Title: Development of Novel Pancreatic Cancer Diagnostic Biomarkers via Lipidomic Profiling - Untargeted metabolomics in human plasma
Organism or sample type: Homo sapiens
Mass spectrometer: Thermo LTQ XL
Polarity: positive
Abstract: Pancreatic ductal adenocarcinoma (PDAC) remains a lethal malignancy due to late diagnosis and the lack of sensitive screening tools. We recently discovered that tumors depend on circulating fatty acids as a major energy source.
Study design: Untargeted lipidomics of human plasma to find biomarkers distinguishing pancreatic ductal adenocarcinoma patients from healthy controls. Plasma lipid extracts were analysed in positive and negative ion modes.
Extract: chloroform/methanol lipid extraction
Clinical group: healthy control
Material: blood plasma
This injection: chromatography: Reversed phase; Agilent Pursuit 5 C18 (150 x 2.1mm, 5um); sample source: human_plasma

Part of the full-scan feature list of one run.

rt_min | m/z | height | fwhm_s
4.38 | 281.171 | 7.6e5 | 11
4.40 | 379.280 | 1.1e6 | 2
4.40 | 374.324 | 8.4e5 | 2
4.41 | 546.350 | 5.7e6 | 3
4.42 | 524.368 | 1.2e7 | 6
4.43 | 228.195 | 5.1e5 | 2
4.49 | 298.309 | 1.4e7 | 3
4.54 | 242.247 | 5.4e6 | 4
4.54 | 228.195 | 1.3e6 | 3
4.56 | 270.278 | 1.7e7 | 4
4.56 | 292.260 | 1.2e6 | 3
4.58 | 324.325 | 1.1e6 | 3
4.65 | 284.293 | 6.4e6 | 4
4.65 | 306.275 | 3.8e6 | 3
4.66 | 413.264 | 1.1e7 | 7
4.67 | 391.282 | 3.0e7 | 5
4.67 | 424.340 | 1.1e6 | 6
4.69 | 149.022 | 3.4e6 | 6
4.70 | 473.315 | 2.8e6 | 4
4.72 | 310.309 | 1.2e7 | 4
4.73 | 332.291 | 6.2e6 | 3
4.73 | 371.314 | 5.0e6 | 4
4.73 | 393.296 | 2.0e6 | 3
4.74 | 381.296 | 2.1e6 | 4
4.75 | 312.325 | 4.0e6 | 4
4.78 | 256.262 | 5.4e7 | 5
4.78 | 298.309 | 2.5e6 | 4
4.81 | 281.171 | 6.2e5 | 8
4.81 | 301.139 | 9.8e5 | 11
4.82 | 230.247 | 4.7e5 | 4
4.84 | 336.325 | 2.7e6 | 3
4.84 | 311.304 | 1.6e6 | 3
4.84 | 244.262 | 7.8e5 | 8
4.85 | 219.173 | 6.4e5 | 4
4.86 | 122.125 | 9.6e5 | 22
4.86 | 135.101 | 5.5e5 | 18
4.87 | 199.168 | 3.9e5 | 7
4.93 | 271.281 | 6.1e5 | 3
4.93 | 325.308 | 5.6e5 | 12
4.96 | 326.340 | 9.7e6 | 5
4.99 | 280.262 | 6.4e5 | 3
5.01 | 282.278 | 9.2e5 | 18
5.03 | 298.309 | 1.6e7 | 4
5.03 | 270.278 | 4.2e6 | 4
5.04 | 320.291 | 1.5e6 | 4
5.06 | 352.356 | 9.8e5 | 4
5.08 | 312.325 | 1.0e6 | 6
5.08 | 340.356 | 6.0e5 | 3
5.11 | 407.384 | 2.3e6 | 14
5.15 | 360.322 | 8.5e6 | 6
5.15 | 675.673 | 1.2e6 | 4
5.16 | 457.339 | 2.5e6 | 7
5.17 | 338.340 | 3.7e7 | 6
5.17 | 435.358 | 1.8e7 | 5
5.17 | 323.233 | 1.7e6 | 5
5.17 | 98.984 | 1.1e6 | 4
5.24 | 340.355 | 4.7e6 | 4
5.25 | 362.337 | 8.2e5 | 2
5.27 | 391.282 | 5.3e5 | 21
5.28 | 366.321 | 1.2e6 | 4
5.28 | 445.366 | 7.3e5 | 3
5.29 | 284.293 | 4.5e7 | 5
5.33 | 205.085 | 5.3e5 | 18
5.33 | 260.192 | 4.6e5 | 13
5.33 | 280.161 | 4.2e5 | 13
5.36 | 298.309 | 1.0e6 | 5
5.36 | 281.171 | 7.1e5 | 35
5.36 | 340.320 | 6.4e5 | 7
5.36 | 354.371 | 5.3e5 | 2
5.42 | 149.022 | 6.5e5 | 28
5.42 | 372.291 | 4.6e5 | 9
5.46 | 301.140 | 1.2e6 | 30
5.47 | 157.083 | 3.2e5 | 7
5.51 | 400.340 | 6.6e5 | 19
5.51 | 135.101 | 5.3e5 | 49
5.51 | 425.361 | 3.8e5 | 5
5.53 | 308.293 | 1.5e6 | 4
5.55 | 298.309 | 5.4e5 | 3
5.56 | 242.283 | 6.3e6 | 16
5.60 | 469.363 | 5.9e5 | 4
5.61 | 429.371 | 3.3e6 | 5
5.61 | 586.436 | 5.7e5 | 3
5.65 | 340.356 | 8.6e5 | 4
5.65 | 209.051 | 3.1e5 | 11
5.68 | 258.278 | 2.6e7 | 25
5.68 | 366.371 | 7.3e5 | 4
5.74 | 675.541 | 1.7e6 | 5
5.78 | 260.284 | 2.9e5 | 3
5.81 | 426.355 | 4.0e5 | 17
5.84 | 701.556 | 1.5e6 | 6
5.85 | 442.352 | 2.1e6 | 5
5.85 | 312.324 | 4.9e5 | 4
5.89 | 185.092 | 3.3e5 | 15
5.92 | 494.564 | 9.8e5 | 22
5.93 | 205.085 | 2.7e5 | 10
5.95 | 260.192 | 2.7e5 | 11
5.95 | 157.083 | 2.6e5 | 11
5.95 | 104.114 | 2.6e5 | 28
5.96 | 429.371 | 4.1e5 | 5
5.99 | 730.535 | 4.4e5 | 5
6.02 | 689.557 | 5.3e5 | 5
6.06 | 143.045 | 2.2e5 | 14
6.13 | 780.550 | 9.2e5 | 6
6.19 | 157.083 | 1.5e5 | 3
6.23 | 782.565 | 2.2e5 | 4
6.23 | 199.168 | 1.6e5 | 11
6.25 | 756.550 | 2.9e5 | 6
6.27 | 663.450 | 1.1e6 | 6
6.27 | 680.477 | 1.7e5 | 3
6.29 | 703.571 | 3.2e6 | 4
6.36 | 806.565 | 6.8e5 | 8
6.42 | 379.352 | 1.7e6 | 6
6.44 | 732.550 | 2.4e5 | 5
6.49 | 782.567 | 9.6e5 | 6
6.55 | 808.581 | 7.0e4 | 5
6.61 | 758.566 | 1.4e6 | 10
6.64 | 115.228 | 1.1e5 | 7
6.71 | 143.045 | 1.5e5 | 11
6.73 | 258.278 | 1.4e6 | 10
6.73 | 281.171 | 2.0e5 | 7
6.73 | 301.139 | 2.0e5 | 5
6.73 | 199.168 | 1.5e5 | 13
6.73 | 185.092 | 2.0e5 | 13
6.73 | 83.046 | 1.6e5 | 13
6.73 | 272.293 | 1.6e5 | 13
6.73 | 209.051 | 1.6e5 | 13
6.78 | 808.582 | 1.9e5 | 5
6.87 | 429.370 | 3.5e5 | 4
6.87 | 301.139 | 2.9e5 | 4
6.88 | 452.480 | 3.2e5 | 4
6.88 | 149.022 | 1.7e5 | 3
6.90 | 784.581 | 1.6e6 | 5
6.90 | 792.586 | 2.7e5 | 3
6.93 | 742.570 | 1.4e6 | 5
6.93 | 810.597 | 3.6e5 | 4
6.95 | 369.349 | 4.2e6 | 6
6.96 | 768.587 | 2.2e6 | 4
6.96 | 772.581 | 7.9e5 | 4
6.97 | 61.064 | 3.8e6 | 10
6.97 | 145.834 | 3.8e5 | 3
6.98 | 794.602 | 4.8e5 | 3
6.98 | 731.603 | 2.8e5 | 6
6.99 | 279.158 | 7.3e5 | 7
6.99 | 301.139 | 2.9e5 | 3
7.00 | 272.293 | 2.1e5 | 6
7.04 | 834.597 | 2.6e5 | 7
7.04 | 734.565 | 1.4e5 | 5
7.14 | 760.582 | 1.2e6 | 8
7.24 | 810.596 | 4.4e5 | 6
7.24 | 185.092 | 2.7e5 | 8
7.25 | 143.045 | 1.9e5 | 8
7.26 | 115.014 | 9.8e4 | 4
7.28 | 301.140 | 1.8e5 | 6
7.28 | 83.046 | 1.6e5 | 8
7.28 | 157.082 | 1.3e5 | 4
7.29 | 281.171 | 1.8e5 | 7
7.36 | 786.597 | 1.0e6 | 10
7.39 | 787.600 | 4.6e5 | 10
7.53 | 280.161 | 2.1e5 | 5
7.54 | 205.085 | 2.3e5 | 7
7.54 | 391.282 | 2.1e5 | 4
7.54 | 199.168 | 1.9e5 | 18
7.60 | 185.092 | 4.1e5 | 6
7.60 | 143.045 | 2.8e5 | 6
7.60 | 421.399 | 2.0e5 | 6
7.63 | 812.613 | 4.7e5 | 11
7.66 | 813.616 | 2.3e5 | 7
7.75 | 480.512 | 1.6e6 | 8
7.77 | 636.553 | 2.8e5 | 3
7.77 | 272.293 | 2.5e5 | 24
7.79 | 280.161 | 3.2e5 | 11
7.80 | 135.101 | 3.9e5 | 41
7.80 | 205.085 | 3.5e5 | 14
7.80 | 259.281 | 2.6e5 | 6
7.80 | 199.168 | 2.2e5 | 5
7.81 | 259.189 | 2.0e6 | 31
7.81 | 149.022 | 4.7e5 | 12
7.81 | 391.282 | 3.6e5 | 11
7.81 | 195.035 | 2.3e5 | 31
7.82 | 279.158 | 1.7e6 | 14
7.85 | 143.045 | 4.9e5 | 6
7.91 | 83.046 | 2.0e5 | 4
7.93 | 759.634 | 3.4e5 | 7
8.00 | 115.014 | 2.2e5 | 5
8.05 | 788.614 | 3.7e5 | 9
8.16 | 270.314 | 2.4e6 | 18
8.17 | 811.665 | 3.6e5 | 10
8.17 | 83.046 | 2.9e5 | 15
8.39 | 287.312 | 3.7e6 | 38
8.41 | 391.282 | 3.0e5 | 12
8.42 | 286.309 | 1.9e7 | 38
8.55 | 391.282 | 3.1e5 | 4
8.59 | 205.085 | 3.2e5 | 23
8.61 | 83.046 | 4.8e5 | 12
8.62 | 647.456 | 5.8e5 | 8
8.74 | 279.158 | 1.6e6 | 49
8.75 | 508.543 | 3.6e6 | 11
8.82 | 157.083 | 5.3e5 | 43
8.87 | 281.171 | 1.4e6 | 39
8.87 | 149.022 | 4.1e5 | 18
